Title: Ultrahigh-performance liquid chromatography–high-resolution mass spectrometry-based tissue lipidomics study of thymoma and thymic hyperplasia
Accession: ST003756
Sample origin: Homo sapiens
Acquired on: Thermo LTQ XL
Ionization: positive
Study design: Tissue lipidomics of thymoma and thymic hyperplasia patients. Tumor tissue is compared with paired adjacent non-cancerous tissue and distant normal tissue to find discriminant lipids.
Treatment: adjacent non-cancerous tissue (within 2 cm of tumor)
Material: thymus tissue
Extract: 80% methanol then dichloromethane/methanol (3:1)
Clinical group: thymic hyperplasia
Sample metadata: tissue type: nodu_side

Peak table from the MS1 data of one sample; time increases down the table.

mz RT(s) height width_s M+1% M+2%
200.180 1023 2.4e4 7 - -
903.765 1023 1.8e4 9 58 -
225.707 1023 1.7e4 10 - -
219.454 1023 1.6e4 10 - -
338.335 1023 1.6e4 7 - -
966.233 1023 1.6e4 14 - -
946.842 1023 1.4e4 13 65 -
876.591 1023 1.4e4 6 200 -
920.826 1023 1.4e4 7 - -
1047.868 1023 1.4e4 15 94 -
921.831 1023 1.3e4 8 - -
212.700 1023 1.1e4 6 - -
876.549 1023 1.1e4 9 94 -
876.538 1023 1.1e4 6 95 -
877.850 1024 9.7e4 11 35 -
877.774 1024 9.5e4 3 31 -
897.730 1024 9.4e4 14 62 19
923.744 1024 6.0e4 13 49 -
903.792 1024 4.9e4 8 45 -
384.337 1024 3.9e4 20 - -
877.867 1024 2.9e4 13 - -
871.717 1024 2.5e4 12 47 -
103.205 1024 2.4e4 9 - -
851.747 1024 1.7e4 7 - -
877.078 1024 1.1e4 5 - -
877.034 1024 1.0e4 6 - -
241.561 1024 9.5e3 14 - -
905.857 1025 3.5e4 13 - -
955.850 1025 2.4e4 13 - -
429.443 1025 1.8e4 22 - -
850.858 1025 1.3e4 6 - -
876.619 1025 1.1e4 7 204 -
902.925 1025 1.1e4 8 67 -
577.485 1025 1.1e4 6 53 -
960.894 1025 1.0e4 9 - -
618.391 1025 9.8e3 15 - -
903.755 1025 9.1e3 13 - -
855.742 1025 3.6e4 14 61 22
933.854 1025 1.5e4 11 - -
858.792 1025 1.4e4 5 - -
